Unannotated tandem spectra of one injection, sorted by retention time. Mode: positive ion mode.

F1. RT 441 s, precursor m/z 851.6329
MZ = 459.347, relInt = 100; MZ = 460.350, relInt = 25; MZ = 415.286, relInt = 12; MZ = 416.271, relInt = 9; MZ = 457.326, relInt = 7; MZ = 458.323, relInt = 6; MZ = 415.221, relInt = 5; MZ = 461.349, relInt = 5

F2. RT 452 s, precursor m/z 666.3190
MZ = 666.319, relInt = 100; MZ = 370.084, relInt = 68; MZ = 236.036, relInt = 34; MZ = 135.055, relInt = 22; MZ = 371.085, relInt = 14; MZ = 337.103, relInt = 11; MZ = 237.044, relInt = 7; MZ = 431.286, relInt = 6; MZ = 336.110, relInt = 6; MZ = 204.066, relInt = 5

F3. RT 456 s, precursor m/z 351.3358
MZ = 351.336, relInt = 100; MZ = 334.307, relInt = 20; MZ = 335.319, relInt = 6; MZ = 263.238, relInt = 4; MZ = 349.285, relInt = 4

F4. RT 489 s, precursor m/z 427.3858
MZ = 425.345, relInt = 100; MZ = 424.341, relInt = 39; MZ = 144.102, relInt = 12; MZ = 158.962, relInt = 10; MZ = 366.268, relInt = 7; MZ = 121.099, relInt = 5; MZ = 410.385, relInt = 5; MZ = 128.107, relInt = 5; MZ = 409.383, relInt = 4; MZ = 355.262, relInt = 4

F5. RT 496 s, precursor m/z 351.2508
MZ = 351.251, relInt = 100; MZ = 349.321, relInt = 18; MZ = 331.308, relInt = 13; MZ = 149.107, relInt = 12; MZ = 150.116, relInt = 7; MZ = 332.319, relInt = 4; MZ = 349.230, relInt = 3; MZ = 333.318, relInt = 3

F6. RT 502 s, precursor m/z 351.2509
MZ = 351.251, relInt = 100; MZ = 349.321, relInt = 24; MZ = 331.313, relInt = 9; MZ = 149.106, relInt = 8; MZ = 332.315, relInt = 5; MZ = 349.238, relInt = 4; MZ = 150.113, relInt = 4

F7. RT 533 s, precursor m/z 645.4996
MZ = 345.235, relInt = 100; MZ = 346.268, relInt = 78; MZ = 347.271, relInt = 18; MZ = 324.286, relInt = 5

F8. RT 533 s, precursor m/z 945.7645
MZ = 345.236, relInt = 100; MZ = 645.499, relInt = 21; MZ = 346.239, relInt = 21; MZ = 646.503, relInt = 9

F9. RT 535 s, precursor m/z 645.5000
MZ = 345.236, relInt = 100; MZ = 346.268, relInt = 36; MZ = 347.270, relInt = 11

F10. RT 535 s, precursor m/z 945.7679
MZ = 345.238, relInt = 100; MZ = 346.240, relInt = 20; MZ = 645.501, relInt = 17; MZ = 646.505, relInt = 8

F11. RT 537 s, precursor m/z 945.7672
MZ = 345.237, relInt = 100; MZ = 645.501, relInt = 19; MZ = 346.239, relInt = 18; MZ = 646.506, relInt = 9

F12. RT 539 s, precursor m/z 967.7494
MZ = 345.237, relInt = 100; MZ = 667.484, relInt = 54; MZ = 668.487, relInt = 27; MZ = 346.241, relInt = 22; MZ = 669.496, relInt = 5

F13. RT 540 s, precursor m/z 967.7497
MZ = 345.237, relInt = 100; MZ = 667.482, relInt = 43; MZ = 668.487, relInt = 20; MZ = 346.238, relInt = 12; MZ = 669.495, relInt = 6; MZ = 347.249, relInt = 4

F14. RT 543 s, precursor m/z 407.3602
MZ = 407.360, relInt = 100; MZ = 145.133, relInt = 45; MZ = 128.105, relInt = 26; MZ = 146.137, relInt = 8; MZ = 365.344, relInt = 5; MZ = 129.110, relInt = 4; MZ = 95.087, relInt = 4; MZ = 348.324, relInt = 3

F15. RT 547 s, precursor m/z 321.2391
MZ = 321.240, relInt = 100; MZ = 284.264, relInt = 4

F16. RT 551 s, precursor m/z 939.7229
MZ = 343.222, relInt = 100; MZ = 641.472, relInt = 36; MZ = 344.223, relInt = 25; MZ = 642.474, relInt = 14; MZ = 643.485, relInt = 7

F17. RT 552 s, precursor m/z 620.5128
MZ = 321.238, relInt = 100; MZ = 322.268, relInt = 27; MZ = 322.246, relInt = 22

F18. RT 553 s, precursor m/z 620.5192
MZ = 321.240, relInt = 100; MZ = 322.269, relInt = 42; MZ = 323.271, relInt = 10

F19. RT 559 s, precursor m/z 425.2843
MZ = 425.286, relInt = 100; MZ = 220.933, relInt = 20; MZ = 369.297, relInt = 16; MZ = 158.964, relInt = 13

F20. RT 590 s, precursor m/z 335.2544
MZ = 333.238, relInt = 100; MZ = 335.251, relInt = 74; MZ = 321.310, relInt = 6; MZ = 158.961, relInt = 6

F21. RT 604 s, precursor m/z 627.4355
MZ = 349.210, relInt = 100; MZ = 627.441, relInt = 40; MZ = 325.212, relInt = 36; MZ = 350.214, relInt = 17; MZ = 326.221, relInt = 15; MZ = 345.233, relInt = 10; MZ = 351.225, relInt = 5

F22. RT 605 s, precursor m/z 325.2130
MZ = 325.213, relInt = 100; MZ = 279.233, relInt = 22; MZ = 125.095, relInt = 5; MZ = 311.259, relInt = 5; MZ = 123.118, relInt = 5; MZ = 293.248, relInt = 4; MZ = 261.221, relInt = 3; MZ = 141.131, relInt = 3; MZ = 121.099, relInt = 3; MZ = 243.206, relInt = 3

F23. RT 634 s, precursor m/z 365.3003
MZ = 365.300, relInt = 100; MZ = 363.286, relInt = 29; MZ = 158.961, relInt = 6; MZ = 308.292, relInt = 5

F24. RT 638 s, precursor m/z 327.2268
MZ = 327.226, relInt = 100; MZ = 299.256, relInt = 16; MZ = 281.248, relInt = 12; MZ = 121.104, relInt = 6; MZ = 313.268, relInt = 6; MZ = 311.290, relInt = 5

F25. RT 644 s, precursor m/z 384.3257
MZ = 384.326, relInt = 100; MZ = 105.069, relInt = 40; MZ = 122.097, relInt = 20; MZ = 382.300, relInt = 19; MZ = 106.073, relInt = 8; MZ = 381.286, relInt = 6; MZ = 338.340, relInt = 6; MZ = 103.051, relInt = 5; MZ = 246.189, relInt = 3; MZ = 263.238, relInt = 3

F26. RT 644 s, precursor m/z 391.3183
MZ = 391.317, relInt = 100; MZ = 389.300, relInt = 22; MZ = 373.330, relInt = 3

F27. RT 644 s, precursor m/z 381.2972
MZ = 381.297, relInt = 100; MZ = 105.069, relInt = 7; MZ = 379.278, relInt = 3; MZ = 232.171, relInt = 2; MZ = 122.097, relInt = 2

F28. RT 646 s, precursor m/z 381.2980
MZ = 381.298, relInt = 100; MZ = 105.069, relInt = 7; MZ = 109.099, relInt = 2

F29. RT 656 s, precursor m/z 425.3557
MZ = 144.082, relInt = 100; MZ = 425.358, relInt = 42; MZ = 145.084, relInt = 14; MZ = 161.109, relInt = 13; MZ = 408.336, relInt = 5

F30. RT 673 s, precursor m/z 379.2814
MZ = 379.281, relInt = 100; MZ = 319.259, relInt = 12; MZ = 320.259, relInt = 4

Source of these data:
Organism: Homo sapiens
Acquired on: maXis
Study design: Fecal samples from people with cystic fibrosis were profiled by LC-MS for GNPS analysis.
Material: feces
Clinical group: cystic fibrosis
Dataset: CF Fecal study
